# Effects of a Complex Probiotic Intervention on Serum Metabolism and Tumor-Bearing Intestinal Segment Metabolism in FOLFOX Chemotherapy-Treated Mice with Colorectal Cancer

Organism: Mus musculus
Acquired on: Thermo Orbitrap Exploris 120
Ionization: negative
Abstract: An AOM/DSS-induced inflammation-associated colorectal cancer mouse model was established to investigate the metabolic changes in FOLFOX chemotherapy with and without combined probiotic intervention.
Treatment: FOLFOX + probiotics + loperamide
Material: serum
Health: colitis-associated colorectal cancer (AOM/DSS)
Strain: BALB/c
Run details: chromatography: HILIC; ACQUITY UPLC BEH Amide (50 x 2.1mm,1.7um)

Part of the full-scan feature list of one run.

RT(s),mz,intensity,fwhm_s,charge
168,321.079,9.3e4,5,-
168,335.108,9.1e4,8,-
168,352.124,9.0e4,4,-
168,343.069,9.0e4,9,-
168,103.028,8.9e4,3,-
168,349.124,8.8e4,5,-
168,161.036,8.3e4,4,-
168,114.019,8.3e4,10,-
168,435.295,8.1e4,4,-
168,335.134,8.1e4,5,-
168,161.008,7.4e4,6,-
168,337.054,7.2e4,4,-
168,297.082,7.2e4,4,-
168,111.031,6.8e4,5,-
168,293.048,6.7e4,9,-
168,204.055,6.3e4,5,-
168,374.991,5.7e4,5,-
168,313.077,5.6e4,3,-
168,395.115,5.1e4,7,-
168,418.324,3.3e4,28,-
169,324.092,6.7e5,6,-
169,267.082,5.0e5,4,-
169,105.037,3.5e5,18,-
169,333.006,2.7e5,2,-
169,473.237,2.2e5,4,-
169,314.063,2.1e5,6,-
169,115.003,2.1e5,7,-
169,311.061,1.8e5,5,-
169,243.134,1.6e5,3,-
169,130.998,1.5e5,5,-
169,463.092,1.5e5,5,-
169,195.050,1.3e5,10,-
169,294.178,1.1e5,9,-
169,260.077,1.0e5,4,-
169,385.115,9.0e4,4,-
169,261.058,7.2e4,4,-
169,179.038,7.2e4,5,-
169,249.025,7.0e4,18,-
169,153.016,5.8e4,4,-
169,186.076,5.0e4,4,-
169,282.100,5.0e4,3,-
169,238.993,4.8e4,3,-
170,341.082,8.4e5,11,-
170,230.046,6.3e5,3,-
170,306.032,6.1e5,3,-
170,550.313,4.1e5,3,-
170,254.015,4.0e5,3,-
170,160.061,3.8e5,3,-
170,150.039,3.8e5,3,-
170,147.066,3.3e5,3,-
170,367.135,2.7e5,7,-
170,162.022,2.5e5,3,-
170,271.129,2.5e5,3,-
170,278.070,2.3e5,3,-
170,357.108,2.1e5,3,-
170,235.118,2.0e5,3,-
170,307.083,2.0e5,6,-
170,370.111,1.9e5,5,-
170,290.054,1.8e5,5,-
170,246.020,1.3e5,3,-
170,100.040,1.2e5,7,-
170,452.081,1.1e5,5,-
170,94.980,1.1e5,13,-
170,449.107,6.1e4,3,-
170,275.053,5.6e4,5,-
170,282.032,5.6e4,5,-
170,425.123,5.0e4,9,-
170,277.032,4.7e4,3,-
170,211.000,1.9e6,3,1
170,367.073,2.8e5,6,-
170,157.025,2.1e5,3,-
170,367.080,2.1e5,4,-
170,253.092,1.5e5,3,-
170,82.954,1.5e5,12,-
170,202.026,1.4e5,17,-
170,177.990,1.4e5,11,-
170,333.048,1.2e5,3,-
170,443.166,1.2e5,5,-
170,267.232,1.1e5,61,-
170,313.113,1.1e5,5,-
170,113.035,8.4e4,5,-
170,402.088,7.0e4,10,-
170,113.019,6.9e4,3,-
170,84.951,6.6e4,6,-
170,277.082,4.9e4,5,-
171,179.107,6.4e5,3,-
171,223.097,5.2e5,3,-
171,281.066,2.1e5,2,-
171,248.059,1.7e5,4,-
171,155.001,1.7e5,45,-
171,89.020,1.5e5,6,-
171,235.973,1.3e5,36,-
171,163.061,1.1e5,13,-
172,79.957,1.8e6,2,-
172,137.035,6.3e5,3,-
172,403.196,5.8e5,3,-
172,225.087,2.7e5,3,-
172,662.015,2.6e5,4,-
172,773.054,1.2e5,3,-
172,307.045,1.1e5,4,-
172,381.083,1.0e5,5,-
172,426.128,6.9e4,7,-
172,236.970,5.3e4,17,-
172,303.232,8.6e5,65,-
172,278.980,3.6e5,5,-
172,947.590,1.7e5,3,1
172,328.235,1.3e5,20,-
172,270.251,5.5e4,27,-
172,297.279,5.2e4,9,-
173,1124.120,1.6e6,3,1
173,125.006,1.3e6,5,-
173,1062.611,6.7e5,3,1
173,936.599,6.6e5,3,-
173,811.585,6.5e5,3,-
173,874.593,4.4e5,3,-
173,875.591,4.2e5,3,-
173,199.072,3.4e5,10,-
173,374.035,3.2e5,3,-
173,1000.604,2.9e5,3,-
173,307.139,1.8e5,3,-
173,1135.110,1.8e5,3,-
173,474.108,1.6e5,4,-
173,1081.591,1.4e5,3,-
173,1003.101,1.3e5,3,-
173,1197.617,1.3e5,3,-
173,1074.105,1.1e5,3,-
173,331.011,8.3e4,5,-
173,171.102,8.2e4,58,-
174,665.163,9.7e5,3,-
174,125.004,7.2e5,5,-
174,771.059,4.5e5,4,1
174,896.073,3.3e5,4,-
174,787.031,2.9e5,4,-
174,912.045,2.3e5,4,-
174,1011.094,2.2e5,3,-
174,89.021,2.1e5,7,-
174,1010.097,2.0e5,3,-
174,387.106,1.7e5,6,-
174,1147.099,1.6e5,3,-
174,242.077,1.4e5,3,-
174,956.574,1.3e5,3,-
174,617.132,9.9e4,3,-
174,914.042,9.9e4,3,-
174,106.980,8.7e4,5,-
174,165.022,8.5e4,3,-
174,133.050,5.3e4,6,-
174,181.028,1.3e6,3,-
174,492.118,9.1e5,5,1
174,403.101,9.0e5,7,1
174,286.059,7.1e5,5,-
174,211.038,6.8e5,3,-
174,521.032,5.9e5,5,-
174,555.153,5.1e5,7,1
174,411.982,4.0e5,5,-
174,537.004,3.4e5,5,-
174,646.046,3.2e5,4,-
174,491.122,2.5e5,5,-
174,364.091,2.2e5,7,-
174,181.000,2.1e5,7,-
174,396.004,2.0e5,5,-
174,554.156,2.0e5,6,-
174,91.028,1.9e5,11,-
174,809.013,1.9e5,4,-
174,338.011,1.8e5,6,-
174,227.128,1.6e5,4,-
174,166.028,1.5e5,3,-
174,793.041,1.4e5,4,-
174,173.081,1.4e5,3,-
174,81.953,1.3e5,4,-
174,154.017,1.3e5,3,-
174,648.041,9.8e4,3,-
174,523.029,9.5e4,4,-
174,188.056,8.3e4,11,-
174,166.017,8.2e4,4,-
174,133.014,7.8e4,12,-
174,128.007,6.9e4,3,-
174,126.022,5.5e4,5,-
174,199.133,5.0e4,8,-
174,110.024,4.5e4,24,-
174,81.034,4.5e4,4,-
175,216.035,1.5e6,3,-
175,85.029,1.4e6,5,-
175,87.008,1.4e6,5,-
175,369.108,1.3e6,5,-
175,695.174,1.2e6,3,-
175,90.027,8.4e5,11,-
175,221.066,7.5e5,11,1
175,286.977,7.5e5,4,-
175,125.024,7.0e5,4,-
175,274.140,5.9e5,3,-
175,281.995,5.7e5,7,-
175,83.013,4.1e5,10,-
175,128.034,4.0e5,3,-
175,73.029,3.9e5,11,-
175,103.003,3.2e5,4,-
175,484.132,2.9e5,3,-
175,210.016,2.8e5,11,-
175,173.056,2.8e5,9,-
175,97.029,2.8e5,3,-
175,417.999,2.7e5,3,-
175,272.999,2.5e5,3,-
175,226.082,2.3e5,11,-
175,225.061,2.3e5,3,-
175,205.052,2.2e5,5,-
175,202.071,2.2e5,12,-
175,580.970,2.2e5,2,-
175,433.973,2.0e5,3,-
175,190.071,2.0e5,3,-
175,115.040,2.0e5,12,-
175,88.004,1.8e5,3,-
175,89.028,1.6e5,9,-
175,309.064,1.6e5,3,-
175,266.018,1.6e5,5,-
175,255.071,1.5e5,4,-
175,285.082,1.5e5,3,-
175,99.045,1.4e5,4,-
175,311.060,1.2e5,3,-
175,435.295,1.2e5,3,-
175,299.185,1.0e5,3,-
175,222.061,1.0e5,10,-
175,285.270,9.7e4,19,-
175,464.106,9.7e4,6,-
175,321.066,9.5e4,3,-
175,253.118,9.0e4,3,-
175,251.095,8.9e4,11,-
175,366.137,8.2e4,11,-
175,142.014,7.7e4,9,-
175,148.048,6.6e4,5,-
175,269.077,6.1e4,5,-
175,91.776,6.1e4,11,-
175,425.108,5.6e4,7,-
176,546.171,1.1e6,3,-
176,326.108,8.6e5,2,-
176,139.026,8.0e5,4,-
176,359.118,7.2e5,3,-
176,105.019,6.9e5,4,-
176,218.032,5.2e5,3,-
176,206.010,5.1e5,3,-
176,116.035,2.9e5,3,-
176,363.998,2.7e5,3,-
176,185.056,2.1e5,6,-
176,329.027,2.0e5,3,-
176,119.976,2.0e5,6,-
176,129.019,1.9e5,13,-
176,116.928,1.9e5,11,-
176,221.983,1.7e5,3,-
176,514.100,1.5e5,3,-
176,267.082,1.4e5,3,-
176,245.059,1.2e5,11,-
176,199.010,1.1e5,6,-
176,158.045,1.0e5,7,-
176,284.043,9.9e4,9,-
176,134.046,7.8e4,4,-
176,379.972,7.1e4,4,-
176,230.046,5.5e4,4,-
176,79.957,4.6e5,3,-
176,326.144,3.6e5,2,-
176,283.029,1.6e5,5,-
176,299.005,1.4e5,3,-
176,309.279,8.7e4,59,-
176,171.040,8.6e4,3,-
177,296.134,1.4e6,3,1
177,208.984,6.5e5,4,-
177,275.031,6.5e5,3,-
177,261.027,2.6e5,3,-
177,302.072,2.0e5,4,-
177,301.201,1.8e5,3,-
177,157.025,1.7e5,3,-
177,427.125,1.7e5,9,-
177,452.081,1.7e5,2,-
177,365.088,1.4e5,5,-
177,203.022,1.2e5,32,-
177,402.088,8.8e4,3,-
177,642.090,6.6e4,22,-
177,329.247,5.5e4,38,-
178,213.012,1.1e6,3,-
178,245.113,7.1e5,3,-
178,274.060,5.5e5,3,-
178,323.134,3.9e5,3,-
178,210.038,3.2e5,3,-
178,102.056,2.4e5,4,-
178,407.130,2.0e5,3,-
178,217.082,1.6e5,3,-
178,132.867,1.5e5,6,-
178,258.082,1.3e5,3,-
178,333.056,1.2e5,4,-
178,216.062,1.2e5,3,-
178,267.009,1.1e5,3,-
178,398.122,9.6e4,3,-
178,117.068,8.2e4,3,-
178,226.011,7.7e4,3,-
178,136.862,5.6e4,3,-
178,466.135,4.7e4,3,-
178,299.258,4.2e4,4,-
178,95.025,3.6e4,4,-
178,341.083,1.4e6,4,1
178,325.087,1.9e5,4,-
178,204.087,1.7e5,5,-
178,135.012,1.2e5,3,-
178,293.068,1.0e5,4,-
178,356.062,6.0e4,3,-
178,311.295,4.5e4,4,-
178,255.249,4.3e4,5,-
178,380.100,3.5e4,3,-
178,293.211,3.2e4,3,-
178,90.009,3.0e4,4,-
179,199.037,2.0e6,3,-
179,260.022,5.1e5,3,-
179,765.918,4.5e5,3,2
179,735.907,3.7e5,3,-
179,335.078,9.1e4,4,-
179,297.978,8.6e4,3,-
179,179.107,3.4e4,3,-
180,766.925,6.6e5,3,2
180,736.915,5.7e5,3,2
180,162.939,2.1e5,5,-
180,738.422,1.0e5,3,-
180,180.066,1.7e6,3,1
180,328.106,6.8e5,3,1
180,277.073,6.1e5,2,-
180,135.029,2.7e5,3,-
180,114.055,1.7e5,2,-
180,378.240,1.1e5,12,-
180,154.036,7.7e4,3,-
180,263.058,6.6e4,2,-
181,271.105,1.9e6,3,1
181,113.024,1.5e6,5,-
181,313.113,1.3e6,4,1
181,278.087,1.1e6,5,1
181,370.171,1.0e6,2,-
181,244.058,1.0e6,4,1
181,71.014,6.2e5,5,-
181,217.022,4.4e5,5,-
181,278.043,4.4e5,3,-
181,260.077,3.9e5,5,-
181,223.081,3.6e5,3,-
181,218.021,3.3e5,3,-
181,528.277,3.2e5,3,-
181,177.040,3.0e5,5,-
181,343.123,2.5e5,3,-
181,188.082,1.8e5,5,-
181,116.068,1.8e5,7,-
181,99.008,1.7e5,5,-
181,276.030,1.5e5,4,-
181,402.143,1.4e5,4,-
181,140.035,1.2e5,5,-
181,465.968,1.0e5,5,-
181,283.255,9.6e4,5,-
181,159.029,9.5e4,5,-
181,315.998,8.9e4,3,-
181,307.122,7.2e4,5,-
181,237.061,7.0e4,5,-
181,413.975,6.9e4,3,-
181,223.027,6.2e4,7,-
181,367.991,5.5e4,4,-
181,106.041,4.5e4,9,-
181,146.024,4.1e4,9,-
182,303.077,4.5e5,3,-
182,605.957,3.4e5,3,-
182,119.016,3.3e5,5,-
182,198.074,2.6e5,4,-
182,337.053,2.3e5,3,-
182,412.956,2.0e5,5,-
182,228.063,2.0e5,4,-
182,314.979,1.9e5,6,-
182,238.993,1.6e5,4,-
182,209.066,1.5e5,4,-
182,199.001,1.5e5,3,-
182,200.032,1.4e5,3,-
182,188.999,1.3e5,3,-
182,221.983,1.1e5,4,-
182,788.766,9.6e4,4,-
182,494.955,8.7e4,3,-
182,132.946,7.1e4,3,-
182,842.752,5.5e4,3,-
182,144.066,4.2e4,6,-
182,191.055,3.8e4,10,-
182,408.910,2.0e6,3,1
182,407.986,2.0e6,3,1
182,646.874,1.9e6,3,1
182,506.887,1.6e6,4,1
182,187.001,1.4e6,4,-
182,686.809,1.3e6,4,1
182,310.933,1.3e6,4,1
182,410.001,1.1e6,3,1
182,603.939,1.0e6,3,-
182,588.832,9.5e5,4,1
182,128.071,9.4e5,3,-
182,226.048,8.9e5,3,-
182,246.020,8.8e5,3,1
182,507.978,8.5e5,3,1
182,744.850,7.7e5,3,-
182,784.785,6.8e5,4,1
182,310.009,6.3e5,3,-
182,490.855,6.0e5,5,1
182,114.980,5.7e5,4,-
182,142.975,5.5e5,4,-
182,604.863,4.9e5,3,1
182,434.947,4.5e5,3,-
182,882.762,3.9e5,3,1
